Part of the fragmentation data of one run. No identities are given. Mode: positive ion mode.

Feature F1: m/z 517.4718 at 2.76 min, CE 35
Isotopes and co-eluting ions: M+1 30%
MZ = 321.2538 499.4618 517.4720
Relative = 1 10 100

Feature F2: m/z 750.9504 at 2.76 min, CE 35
MZ = 173.8865 206.1541 246.0639 310.3474 336.3623 698.6508
Relative = 81 66 75 100 79 80

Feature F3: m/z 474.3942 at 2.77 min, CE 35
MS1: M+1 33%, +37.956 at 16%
MZ = 69.0696 98.8907 105.1172 105.9295 179.1940 220.1113 374.6749 376.7614 393.3152 400.3271 400.7325 411.3260
Relative = 75 44 44 43 41 50 50 45 91 48 46 100

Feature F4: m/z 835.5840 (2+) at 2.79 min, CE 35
MZ = 157.9079 173.4545 173.4640 177.1116 221.1376 229.6500 240.1446 265.1651 268.0885 463.4021 501.1734 1388.6859 1409.7686 1442.6090
Relative = 7 37 100 20 13 8 8 8 8 8 8 11 9 9

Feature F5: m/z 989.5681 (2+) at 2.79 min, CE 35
MZ = 173.4599 185.2055 186.0758 204.0864 210.1167 369.1805 420.3831 490.2874 508.3981 1149.0867 1732.4972 1774.0378 1775.0411 1776.0444
Relative = 72 6 27 42 7 7 14 9 11 8 8 59 100 23

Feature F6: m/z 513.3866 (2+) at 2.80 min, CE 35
MZ = 105.0695 133.0856 134.0890 173.4562 173.4650 177.1117 221.1385 328.2039 329.2063 385.2392 478.4226 497.4084 515.3484 515.4319
Relative = 10 51 11 50 57 18 16 12 9 12 10 19 40 100

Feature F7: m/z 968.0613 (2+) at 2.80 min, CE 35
MZ = 162.0759 173.4602 203.6134 249.1080 420.3857 490.2847 621.4849 905.9449 968.0602 1025.5081 1328.3136 1774.0310 1775.0383 1790.1727
Relative = 25 100 11 16 14 20 14 11 34 12 11 25 44 13

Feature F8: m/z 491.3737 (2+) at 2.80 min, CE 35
MZ = 133.0855 134.0890 147.3395 147.3587 173.4630 177.1117 199.1252 221.1381 288.9220 349.3566 362.2225 362.7241 384.2361 503.3055
Relative = 100 21 14 25 56 58 15 21 22 16 19 26 16 14

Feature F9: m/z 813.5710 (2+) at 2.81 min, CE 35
MZ = 173.4604 177.1116 177.1192 199.1251 221.1384 265.1642 279.8237 353.2175 636.4713 813.5731 1004.6161 1113.9083 1300.9227 1389.9785
Relative = 100 62 11 12 27 18 12 12 14 36 19 14 16 16

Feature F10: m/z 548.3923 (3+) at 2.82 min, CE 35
MZ = 147.3372 147.3568 147.3668 173.4567 173.4662 177.1116 221.1382 326.7300 391.9554 406.2476 511.6408 531.4869 647.7429 1071.3245
Relative = 18 51 28 63 43 32 17 18 18 22 18 100 17 18

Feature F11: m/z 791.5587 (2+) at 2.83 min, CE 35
MZ = 133.0855 173.4579 173.4674 177.1117 199.1246 221.1379 309.1899 341.3410 353.2162 783.0429 783.5457 791.5649 960.5908 1124.8174
Relative = 100 41 11 69 14 37 11 21 10 13 28 41 11 10

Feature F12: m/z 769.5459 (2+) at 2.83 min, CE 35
MZ = 133.0855 173.4561 173.4659 177.1118 221.1380 265.1632 283.1749 309.1905 341.3408 385.3681 761.0323 761.5336 769.5460 1212.8724
Relative = 100 19 18 43 22 9 9 9 22 14 11 14 29 9

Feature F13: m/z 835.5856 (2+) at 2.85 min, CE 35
MZ = 147.3369 147.3560 147.3673 147.3768 173.4604 177.1116 184.0732 221.1376 341.3400 385.3670 1257.8936 1301.9321 1345.9467 1434.0038
Relative = 18 41 19 21 100 54 20 39 18 17 22 19 18 17

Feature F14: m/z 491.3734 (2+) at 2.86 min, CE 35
MZ = 102.0674 133.0855 173.4563 173.4660 177.1117 221.1377 243.1508 313.3102 362.2231 415.2535 503.3076 591.3555 608.3885 652.4102
Relative = 10 100 39 32 52 20 15 10 25 11 13 12 11 11

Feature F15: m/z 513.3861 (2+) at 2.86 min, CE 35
MZ = 133.0853 173.4555 173.4649 291.8041 308.8070 318.7912 336.8019 363.7895 381.8004 408.7871 426.7973 453.7854 471.7951 489.8056
Relative = 19 12 19 13 21 77 34 56 25 95 65 11 100 48

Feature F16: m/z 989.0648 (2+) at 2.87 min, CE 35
MZ = 173.4627 184.3038 184.6840 186.0755 197.7330 204.0862 209.3859 238.7668 345.5847 390.9544 648.8953 655.7945 1774.0372 1775.0565
Relative = 100 6 6 7 5 13 5 5 6 6 8 6 36 14

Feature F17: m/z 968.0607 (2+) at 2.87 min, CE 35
MZ = 162.0756 173.4613 249.1075 333.9738 420.3834 490.2883 508.3978 509.4005 749.1785 1025.5160 1145.9261 1266.6459 1612.1556 1775.0376
Relative = 30 100 17 15 32 26 19 19 15 23 17 20 16 52

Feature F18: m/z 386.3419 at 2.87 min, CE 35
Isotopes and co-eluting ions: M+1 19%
MZ = 87.0439 127.8525 161.0830 162.0905 163.8910 174.0911 270.2388 308.8636 386.3417
Relative = 1 1 1 1 1 2 1 1 100

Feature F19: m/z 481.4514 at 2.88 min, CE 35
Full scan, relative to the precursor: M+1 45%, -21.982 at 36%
MZ = 71.0300 105.0694 114.8968 266.2573 377.3909 377.9980 411.3725 481.4511
Relative = 2 3 2 1 2 1 4 100

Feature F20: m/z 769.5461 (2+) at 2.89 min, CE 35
MZ = 133.0855 173.4606 177.1118 199.1246 221.1379 243.1510 265.1637 309.1903 341.3412 353.2170 385.3681 761.0274 761.5320 769.5449
Relative = 100 47 59 11 28 11 11 10 15 11 15 10 11 29

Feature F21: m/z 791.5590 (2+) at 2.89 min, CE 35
MZ = 133.0855 173.4567 173.4662 177.1117 199.1248 221.1379 341.3410 353.2165 385.3678 783.0435 783.5461 960.5959 1092.6730 1168.8431
Relative = 100 24 15 52 10 24 12 10 16 13 18 8 8 9

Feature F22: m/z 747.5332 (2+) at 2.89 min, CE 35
MZ = 133.0855 134.0889 147.3560 147.3658 173.4553 173.4648 177.1117 199.1248 221.1377 341.3412 342.3446 749.0372 1126.8240 1170.8474
Relative = 100 17 16 11 14 23 47 10 16 9 14 24 9 10

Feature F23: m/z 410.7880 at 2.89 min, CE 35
MZ = 82.9453 89.0595 105.0696 130.9070 207.9983 307.1689 381.3271 392.4250
Relative = 50 63 100 60 51 49 99 79

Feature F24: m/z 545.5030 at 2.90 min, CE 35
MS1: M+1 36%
MZ = 349.2853 527.4926 545.5028
Relative = 1 7 100

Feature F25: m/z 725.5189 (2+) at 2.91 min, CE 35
MZ = 133.0854 134.0888 173.4558 173.4655 177.1116 221.1379 341.3402 385.3672 718.0065 727.0203 918.5681 1126.8237 1214.8796 1215.8773
Relative = 100 19 30 31 50 19 13 12 14 18 10 12 10 9

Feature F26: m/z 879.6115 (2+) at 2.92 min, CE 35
MZ = 173.4605 257.9296 387.1118 399.5388 521.4183 535.0250 550.8821 881.6137 935.3837 1005.4838 1188.6713 1223.9226 1318.6318 1374.7238
Relative = 31 4 3 4 3 4 4 100 4 3 4 4 4 4

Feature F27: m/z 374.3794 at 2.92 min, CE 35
MZ = 66.9241 83.9528 92.8764 166.9700 182.9028 304.2985 374.3785
Relative = 20 21 19 21 23 33 100

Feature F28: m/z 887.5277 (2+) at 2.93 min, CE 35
MZ = 159.0388 161.3545 161.4204 173.4626 200.3020 221.1404 222.1959 287.0557 360.5707 545.6145 552.6136 555.2665 640.5433 1025.5092
Relative = 12 12 12 100 14 15 13 15 14 16 15 15 17 21

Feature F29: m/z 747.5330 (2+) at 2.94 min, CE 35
MZ = 131.0699 133.0855 173.4621 177.1117 221.1377 243.1510 309.1906 341.3408 385.3679 739.0184 739.5204 747.5353 1168.8422 1257.9066
Relative = 8 100 35 40 19 9 10 10 11 11 10 20 9 8

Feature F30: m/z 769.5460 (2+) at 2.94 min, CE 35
MZ = 133.0855 173.4633 177.1117 199.1250 221.1379 265.1640 309.1899 341.3408 353.2167 385.3675 761.0307 761.5327 769.5452 1004.6151
Relative = 100 22 46 11 32 9 10 17 9 14 9 13 24 9

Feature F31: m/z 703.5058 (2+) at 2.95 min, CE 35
MZ = 133.0855 134.0889 173.4582 177.1116 178.1145 221.1377 221.6397 341.3412 342.3449 386.3715 695.9945 696.4988 705.0103 1126.8307
Relative = 100 17 43 54 10 22 15 12 13 10 19 12 15 11

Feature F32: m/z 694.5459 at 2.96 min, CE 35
MZ = 86.0961 168.2064 187.7921 213.1595 217.1542 231.1700 310.3317 328.3546 391.3316 419.3260 486.3831 536.4047 649.4894 668.2186
Relative = 100 18 19 24 26 49 21 19 49 63 19 57 67 19

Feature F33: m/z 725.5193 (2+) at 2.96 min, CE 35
MZ = 133.0854 173.4604 175.0961 177.1118 199.1250 221.1380 265.1642 341.3405 355.7917 555.8002 634.8616 717.5155 725.5192 916.5754
Relative = 100 68 11 49 9 17 8 18 10 9 10 9 14 8

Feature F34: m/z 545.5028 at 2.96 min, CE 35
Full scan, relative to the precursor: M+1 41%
MZ = 349.2849 527.4929 545.5029
Relative = 1 5 100

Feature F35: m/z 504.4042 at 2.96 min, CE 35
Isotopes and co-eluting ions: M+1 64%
MZ = 69.0696 73.0282 89.0595 133.0857 227.8706 240.7899 255.0028 272.1758 368.8214 469.1445 504.4027
Relative = 35 78 100 95 32 28 31 33 35 34 98

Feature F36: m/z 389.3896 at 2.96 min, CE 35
MZ = 89.0594 89.9784 116.0842 159.0408 176.9374 177.0273 179.1535 300.8560 319.3102 328.9786 363.0332 389.3892
Relative = 4 2 3 3 3 3 4 3 7 3 3 100

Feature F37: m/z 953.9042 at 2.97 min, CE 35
MZ = 110.9100 133.0855 173.1530 204.1025 244.2508 271.3317 328.8566 381.0507 398.7332 404.9241 419.9268 724.5387 767.2314 906.4438
Relative = 48 81 74 63 79 79 73 95 73 72 100 81 75 82

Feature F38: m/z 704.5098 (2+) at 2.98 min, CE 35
MZ = 173.4607 228.4076 420.7110 437.5783 479.7988 492.8454 505.7188 700.0545 706.5139 921.5275 1042.7307 1053.6144 1085.7506 1097.6163
Relative = 100 7 8 7 8 8 8 8 12 9 9 8 10 9

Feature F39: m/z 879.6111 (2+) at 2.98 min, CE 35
MZ = 154.5223 155.9132 173.4553 173.4648 205.1335 214.2236 296.9269 363.7340 446.8647 461.5777 568.7838 775.7700 881.6109
Relative = 5 7 35 65 7 7 7 8 9 8 8 8 100

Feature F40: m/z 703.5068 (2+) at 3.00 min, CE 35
MZ = 133.0854 173.4587 177.1117 199.1247 221.1377 243.1509 265.1641 341.3408 353.2174 385.3675 695.4951 828.5134 960.5884 1169.8456
Relative = 100 26 55 18 23 10 10 18 10 12 13 13 9 11

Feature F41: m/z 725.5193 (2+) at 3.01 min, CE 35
MZ = 133.0855 155.0982 173.4604 175.0960 177.1118 199.1249 221.1377 243.1506 265.1645 341.3407 353.2162 725.5229 1004.6130 1124.8115
Relative = 78 12 100 16 45 20 26 13 15 15 13 26 17 12

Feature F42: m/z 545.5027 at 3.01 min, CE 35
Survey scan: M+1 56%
MZ = 349.2841 527.4925 545.5031
Relative = 1 7 100

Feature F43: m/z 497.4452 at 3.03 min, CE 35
MZ = 71.0853 89.0594 105.0695 133.0855 145.1919 260.1403 283.1745 284.1785 332.6977 341.9068 479.3991 497.4467
Relative = 6 17 6 18 5 6 10 7 6 5 9 100

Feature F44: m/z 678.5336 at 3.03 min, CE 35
MZ = 154.1869 274.2160 344.2061 417.8319 420.2718 431.9824 523.2325 541.3045 553.7236 625.5863 678.5330
Relative = 34 36 31 33 34 34 40 42 34 35 100

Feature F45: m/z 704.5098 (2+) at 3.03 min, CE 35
MZ = 152.3990 173.4607 186.3371 303.9716 325.2875 346.3375 402.4955 488.3186 491.7874 571.3544 621.3917 706.5094 707.4895 738.1945
Relative = 9 97 9 9 9 10 11 10 12 10 10 24 100 11

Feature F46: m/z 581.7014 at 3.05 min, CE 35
MZ = 82.0648 89.0594 165.9228 174.1060 176.0600 227.2003 252.2674 264.2681 282.2782 344.0696 442.1455 528.5131 545.5411 563.5496
Relative = 5 8 5 5 5 6 18 100 13 5 6 29 12 34

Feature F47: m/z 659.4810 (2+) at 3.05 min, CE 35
MZ = 117.0907 133.0855 134.0888 173.4625 177.1117 178.1149 199.1250 221.1378 265.1643 283.1747 341.3414 353.2180 651.4684 1125.8245
Relative = 14 100 16 37 47 9 18 26 10 10 11 9 24 11

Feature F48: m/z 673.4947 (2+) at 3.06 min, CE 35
MZ = 133.0854 173.4538 173.4631 177.1120 259.1459 260.4872 459.2809 460.2836 673.4875 792.1381 897.7310 1283.8945 1300.9269 1301.9265
Relative = 49 15 100 12 8 8 15 19 26 10 9 11 37 52

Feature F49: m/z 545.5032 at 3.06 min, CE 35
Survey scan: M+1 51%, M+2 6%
MZ = 349.2845 527.4926 545.5028
Relative = 1 7 100

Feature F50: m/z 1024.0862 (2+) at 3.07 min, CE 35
MZ = 173.4636 173.8816 182.6767 186.0754 203.3076 204.0855 207.0759 238.9621 323.0475 433.8922 776.3384 802.6172 808.8237 1046.4017
Relative = 100 13 12 15 12 24 12 13 12 13 13 14 15 15

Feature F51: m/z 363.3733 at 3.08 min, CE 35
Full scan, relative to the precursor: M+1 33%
MZ = 66.0265 89.0593 90.9764 133.0855 138.1148 164.9200 195.1225 238.1408 243.7841 244.9017 257.0962 294.8773 348.1267 363.3731
Relative = 1 3 1 1 1 3 3 1 1 1 1 2 1 100

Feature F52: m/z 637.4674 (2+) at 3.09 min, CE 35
MZ = 117.0908 129.2903 133.0855 134.0886 170.3642 173.4547 173.4643 175.4790 177.1115 194.5094 239.0782 262.6151 264.4221 297.9405
Relative = 8 6 61 6 7 40 100 7 18 6 7 7 6 7

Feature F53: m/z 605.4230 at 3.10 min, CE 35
MZ = 143.0294 143.9291 180.7882 214.7587 488.5506 605.4216
Relative = 5 6 5 5 5 100

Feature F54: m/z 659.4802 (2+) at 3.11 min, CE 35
MZ = 117.0906 133.0854 173.4588 177.1117 199.1249 221.1378 254.8556 267.5046 309.1907 341.3403 605.0396 651.4640 998.6991 1149.7224
Relative = 15 100 96 38 8 23 10 9 13 11 10 15 11 10

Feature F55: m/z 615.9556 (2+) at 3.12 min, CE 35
MZ = 117.0907 133.0855 134.0887 173.4602 177.1116 178.1147 221.1376 244.1527 387.1703 549.0718 794.7729 967.3718 1058.0135 1070.2117
Relative = 25 100 19 82 30 13 27 13 14 13 13 12 13 14

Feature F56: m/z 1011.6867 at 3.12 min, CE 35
MZ = 117.9372 126.9009 134.9731 142.8263 153.0257 251.9439 258.9040 535.8042 547.9838 684.1994 827.8487
Relative = 55 62 60 60 74 76 85 100 83 93 91

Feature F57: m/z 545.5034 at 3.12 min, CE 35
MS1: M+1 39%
MZ = 349.2845 527.4929 545.5030
Relative = 1 8 100

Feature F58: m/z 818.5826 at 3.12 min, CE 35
MZ = 89.0594 100.0122 109.1320 114.0046 133.0857 184.0728 189.0779 222.0289 277.2640 289.3088 344.9819 356.7177 488.9846 634.6666
Relative = 88 31 35 32 100 52 41 48 64 52 49 46 62 62

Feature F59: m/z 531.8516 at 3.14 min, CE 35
MZ = 89.0593 123.0690 305.2955 319.1080 375.1721 403.2304 431.2345 433.3762 471.7966 472.7990 487.2963 513.4773 515.3546
Relative = 21 11 21 19 52 18 15 19 14 16 19 100 14

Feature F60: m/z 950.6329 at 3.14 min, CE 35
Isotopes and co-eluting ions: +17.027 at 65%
MZ = 95.9259 114.0163 143.0143 203.1066 207.0294 216.7675 236.9983 259.1688 335.7694 534.7341 618.2448
Relative = 2 2 2 9 3 4 3 100 3 5 4

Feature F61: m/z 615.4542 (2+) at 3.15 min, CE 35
MZ = 133.0855 173.4562 173.4659 177.1118 199.1246 221.1382 385.3690 480.8014 598.4592 740.4590 767.4568 784.4866 992.7403 1036.7717
Relative = 100 58 56 66 24 31 17 19 16 16 17 19 16 15

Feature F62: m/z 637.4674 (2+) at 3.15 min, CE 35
MZ = 117.0903 133.0855 173.4593 177.1117 221.1383 341.3401 409.3983 465.4616 768.8872 800.8117 864.0986 1034.3334 1114.4342 1274.6605
Relative = 13 100 95 35 17 12 11 10 10 11 11 10 10 11

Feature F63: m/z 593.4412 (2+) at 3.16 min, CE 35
MZ = 117.0906 133.0855 173.4561 173.4658 177.1118 199.1251 221.1375 221.6398 243.6537 341.3411 585.4282 697.4401 785.4849 949.7232
Relative = 20 100 70 65 53 12 11 13 10 14 12 12 12 17

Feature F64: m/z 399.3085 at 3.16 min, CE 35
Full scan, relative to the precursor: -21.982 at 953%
MZ = 67.0111 72.1046 164.0876 258.9612 325.1440 399.3080
Relative = 10 12 12 13 14 100

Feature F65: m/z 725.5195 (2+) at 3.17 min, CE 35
MZ = 133.0855 173.4553 173.4648 177.1119 183.9339 258.1308 289.3017 333.0941 341.3413 344.8766 358.5244 725.5213 888.8997 973.5229
Relative = 78 55 100 37 11 10 10 11 11 12 10 17 14 11

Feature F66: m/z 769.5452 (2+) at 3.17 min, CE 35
MZ = 133.0855 173.4554 173.4648 177.1116 221.1381 250.4763 265.1643 297.6388 424.0634 671.1596 769.5455 913.9967 1001.6769 1268.6378
Relative = 73 60 100 28 22 13 14 14 14 14 16 16 14 17

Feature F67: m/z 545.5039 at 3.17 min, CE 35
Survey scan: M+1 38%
MZ = 349.2847 527.4927 545.5029
Relative = 1 8 100

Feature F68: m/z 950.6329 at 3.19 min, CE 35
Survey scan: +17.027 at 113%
MZ = 203.1067 216.0069 259.1688 305.7458 329.7903 366.8447 371.7047 378.7256 469.8973 919.5405
Relative = 16 8 100 9 9 9 10 8 9 10

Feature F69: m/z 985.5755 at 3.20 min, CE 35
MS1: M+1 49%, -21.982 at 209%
MZ = 491.3245 492.3273 608.3822 609.3836 654.3892 655.3888 712.4563 756.4537 801.4603 802.4570 819.1725 869.5349 914.5462 915.5409
Relative = 15 15 16 24 22 26 9 43 20 74 9 46 14 100

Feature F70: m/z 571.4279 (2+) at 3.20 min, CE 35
MZ = 133.0855 134.0889 173.4601 177.1117 178.1148 199.1250 221.1382 222.1411 429.2642 555.4368 563.9155 573.4972 573.5341 950.7197
Relative = 100 16 52 44 10 9 16 10 15 15 11 11 68 9

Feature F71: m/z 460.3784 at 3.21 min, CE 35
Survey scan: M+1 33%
MZ = 119.0854 165.0909 168.0648 191.0698 194.0807 240.9361 460.3786
Relative = 6 5 6 20 11 6 100

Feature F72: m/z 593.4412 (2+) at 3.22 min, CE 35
MZ = 125.0035 133.0854 162.5849 167.2495 173.4586 177.1119 228.3763 269.4355 304.2989 306.1167 317.2207 342.3459 595.5193 910.8882
Relative = 11 54 11 12 100 33 15 14 15 13 15 14 41 14

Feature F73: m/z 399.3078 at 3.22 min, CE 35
MZ = 66.9260 115.1063 121.1617 131.9074 141.1308 144.0805 150.1665 187.0139 193.8673 202.0594 240.8615 269.7771 399.3077
Relative = 18 13 13 13 13 40 14 14 14 13 14 15 100

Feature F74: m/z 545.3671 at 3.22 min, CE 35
MZ = 349.2851 527.4927 545.3657
Relative = 13 100 14

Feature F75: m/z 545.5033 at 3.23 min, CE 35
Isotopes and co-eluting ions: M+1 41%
MZ = 89.0593 93.1002 93.9496 99.8800 130.1669 293.9771 349.2856 528.4953
Relative = 6 5 5 5 6 6 7 100

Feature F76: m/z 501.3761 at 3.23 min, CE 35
MZ = 247.0243 414.3232 501.3769
Relative = 44 37 100

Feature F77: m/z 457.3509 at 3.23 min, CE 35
MZ = 134.9218 158.9438 179.9862 215.1507 276.3112 340.0083 345.1619 401.2234 434.1545 457.3492
Relative = 28 32 34 32 34 32 49 100 33 90

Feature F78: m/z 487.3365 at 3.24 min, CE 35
MZ = 164.9194 192.9611 213.0455 227.9741 241.1854 278.1231 318.1417 347.9347 442.4272 443.3491 450.8970 469.3207
Relative = 29 25 25 31 26 31 28 36 33 100 30 96

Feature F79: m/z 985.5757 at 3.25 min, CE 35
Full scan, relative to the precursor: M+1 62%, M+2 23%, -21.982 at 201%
MZ = 473.3146 491.3247 572.2811 608.3813 653.3980 654.3867 755.4490 782.4604 783.4473 801.4545 868.5320 914.5378 914.6422 985.5748
Relative = 2 3 1 3 1 5 6 1 1 10 6 14 1 100

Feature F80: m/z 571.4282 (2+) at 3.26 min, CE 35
MZ = 133.0855 173.4548 173.4637 177.1118 199.1248 221.1379 229.6514 243.1506 341.3419 554.4341 591.3574 635.3837 652.4119 740.4642
Relative = 100 15 59 50 23 41 13 15 21 16 13 15 13 13

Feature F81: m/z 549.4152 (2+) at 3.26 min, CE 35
MZ = 117.0907 131.0699 133.0855 173.4598 177.1118 221.1382 406.2473 488.7722 519.6284 591.3600 635.3867 723.4364 740.4641 861.7717
Relative = 8 8 100 45 41 11 14 7 7 8 9 9 8 7

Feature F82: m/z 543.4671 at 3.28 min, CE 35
MZ = 89.0595 105.0695 117.1375 376.3991 410.9289 439.4104 525.4772 543.4689
Relative = 7 7 3 3 3 3 7 100

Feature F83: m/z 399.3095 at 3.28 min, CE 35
MZ = 128.0543 173.0959 191.1062 264.0022 399.3079
Relative = 9 25 18 10 100

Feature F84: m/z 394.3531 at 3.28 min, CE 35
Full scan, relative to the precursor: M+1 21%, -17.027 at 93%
MZ = 73.9995 165.0041 278.7503 334.3202 338.1565
Relative = 89 100 89 100 97

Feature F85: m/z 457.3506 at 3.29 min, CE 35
MZ = 173.4594 198.1080 233.1731 234.8118 266.5869 278.0647 304.2426 358.9998 401.2240 449.3283 457.3515
Relative = 100 4 6 5 4 5 5 5 96 5 58

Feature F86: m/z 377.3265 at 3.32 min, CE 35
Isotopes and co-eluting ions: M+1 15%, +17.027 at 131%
MZ = 91.8793 100.0777 182.0835 223.9435 295.1767 353.4245 361.3593
Relative = 57 66 100 71 59 58 85

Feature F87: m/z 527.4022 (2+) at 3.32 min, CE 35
MZ = 133.0855 173.4602 177.1118 199.1249 221.1379 384.2359 384.7375 503.3064 510.4079 519.3917 547.3324 591.3585 608.3839 652.4095
Relative = 100 39 50 25 29 26 17 9 12 10 11 12 10 10

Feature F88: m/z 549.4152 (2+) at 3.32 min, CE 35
MZ = 117.0908 133.0855 147.3440 147.3533 147.3633 147.3735 173.4566 173.4660 177.1117 221.1384 265.1651 406.2491 427.9094 696.4437
Relative = 13 100 11 22 14 12 34 24 41 22 9 23 9 11

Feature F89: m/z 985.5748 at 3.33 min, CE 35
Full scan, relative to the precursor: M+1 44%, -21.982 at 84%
MZ = 127.1335 132.1387 155.8330 315.1165 608.3808 654.3865 726.1041 755.4459 801.4507 868.5312 914.5352 985.5727
Relative = 2 2 2 3 4 5 3 11 7 4 12 100

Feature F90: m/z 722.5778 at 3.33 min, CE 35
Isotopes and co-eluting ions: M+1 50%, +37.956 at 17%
MZ = 86.0968 185.1659 199.1815 227.1766 231.1716 344.2567 419.3664 447.3613 464.3884 465.3718 564.4410 578.4561 649.5300 677.5256
Relative = 100 9 10 6 69 9 41 35 7 10 18 20 12 26

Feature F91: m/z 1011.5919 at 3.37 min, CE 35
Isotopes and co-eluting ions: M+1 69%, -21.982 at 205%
MZ = 99.0045 141.1624 146.9854 246.0743 634.3962 680.3983 719.5180 733.4162 781.4622 800.7359 827.4681 894.5443 940.5513 1011.5958
Relative = 1 1 1 2 3 6 2 2 3 2 5 5 8 100

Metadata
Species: Homo sapiens
Mass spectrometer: Obitrap ID-X Tribrid
Material: tibial bone
Decomposition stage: Skeletonised
Clinical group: deceased body donor
Time: 219 days post-mortem
Method: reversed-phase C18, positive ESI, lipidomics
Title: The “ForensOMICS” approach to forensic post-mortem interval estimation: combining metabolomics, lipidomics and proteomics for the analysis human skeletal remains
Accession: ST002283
